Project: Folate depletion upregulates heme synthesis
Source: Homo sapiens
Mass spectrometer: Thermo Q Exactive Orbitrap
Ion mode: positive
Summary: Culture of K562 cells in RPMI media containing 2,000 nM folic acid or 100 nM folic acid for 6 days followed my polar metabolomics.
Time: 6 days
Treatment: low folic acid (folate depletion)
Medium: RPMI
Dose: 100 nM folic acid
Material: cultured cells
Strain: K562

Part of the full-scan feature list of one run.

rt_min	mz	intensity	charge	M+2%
6.87	146.981	1.2e5	-	-
6.87	230.027	1.2e5	-	-
6.87	217.046	1.1e5	-	-
6.87	111.019	1.1e5	-	-
6.87	251.124	1.1e5	-	-
6.87	321.129	1.1e5	-	-
6.87	274.067	1.1e5	-	-
6.87	213.040	1.1e5	-	-
6.87	260.124	1.0e5	-	-
6.87	174.040	1.0e5	-	-
6.87	140.034	9.3e4	-	-
6.90	232.082	6.9e5	-	-
6.90	214.071	5.8e5	-	-
6.90	307.114	5.2e5	1	-
6.90	187.108	4.0e5	-	-
6.90	130.087	3.3e5	-	-
6.90	392.119	2.3e5	-	-
6.90	257.029	1.9e5	-	-
6.90	218.103	1.3e5	-	-
6.90	190.035	1.2e5	-	-
6.90	331.065	1.1e5	-	-
6.90	224.056	1.0e5	-	-
6.90	319.114	9.7e4	-	-
6.94	218.114	5.3e5	-	-
6.94	399.145	4.3e5	-	-
6.94	446.130	4.0e5	-	-
6.94	228.098	3.6e5	-	-
6.94	186.051	3.3e5	-	-
6.94	90.092	2.0e5	-	-
6.94	190.083	1.8e5	-	-
6.94	160.133	1.7e5	-	-
6.94	276.119	1.7e5	-	-
6.94	436.109	1.6e5	-	-
6.94	251.066	1.6e5	-	-
6.94	244.093	1.3e5	-	-
6.94	279.159	1.1e5	-	-
6.94	256.093	1.0e5	-	-
6.94	322.161	1.0e5	-	-
6.98	290.135	1.2e6	1	-
6.98	77.091	8.7e5	-	-
6.98	125.035	4.9e5	-	-
6.98	272.088	4.0e5	-	-
6.98	211.012	3.1e5	-	-
6.98	367.086	1.5e5	-	-
6.98	196.072	1.1e5	-	-
6.98	194.066	1.1e5	-	-
6.98	192.029	9.7e4	-	-
7.01	118.050	8.7e5	-	-
7.01	136.061	6.4e5	-	-
7.01	356.218	2.1e5	-	-
7.01	118.082	1.9e5	-	-
7.01	359.061	1.5e5	-	-
7.01	221.056	1.4e5	-	-
7.01	501.136	1.0e5	-	-
7.01	123.097	9.5e4	-	-
7.05	384.056	1.1e6	1	-
7.05	134.061	5.2e5	-	-
7.05	128.034	3.8e5	-	-
7.05	158.045	2.4e5	-	-
7.05	406.039	1.9e5	-	-
7.05	240.034	1.6e5	-	-
7.05	133.058	1.5e5	-	-
7.05	89.107	1.5e5	-	-
7.05	214.180	1.2e5	-	-
7.05	155.107	1.2e5	-	-
7.05	302.087	1.2e5	-	-
7.05	234.185	1.2e5	-	-
7.05	357.114	1.1e5	-	-
7.05	331.077	1.1e5	-	-
7.05	429.114	9.9e4	-	-
7.05	324.093	9.6e4	-	-
7.05	288.203	9.4e4	-	-
7.09	234.077	6.4e5	-	-
7.09	187.072	5.9e5	-	-
7.09	215.067	5.2e5	-	-
7.09	218.066	3.8e5	-	-
7.09	315.130	3.3e5	-	-
7.09	192.087	3.1e5	-	-
7.09	200.103	2.9e5	-	-
7.09	194.118	2.8e5	-	-
7.09	172.133	2.7e5	-	-
7.09	200.165	1.9e5	-	-
7.09	100.039	1.5e5	-	-
7.09	360.093	1.3e5	-	-
7.09	404.119	1.2e5	-	-
7.09	263.124	1.1e5	-	-
7.09	399.090	1.1e5	-	-
7.09	109.101	1.0e5	-	-
7.09	114.055	9.7e4	-	-
7.12	200.056	1.0e6	-	-
7.12	202.071	7.6e5	-	-
7.12	170.093	5.5e5	-	-
7.12	168.029	4.0e5	-	-
7.12	174.076	3.0e5	-	-
7.12	161.056	2.9e5	-	-
7.12	217.119	2.9e5	-	-
7.12	233.113	2.4e5	-	-
7.12	122.024	2.3e5	-	-
7.12	373.086	2.2e5	-	-
7.12	142.098	2.0e5	-	-
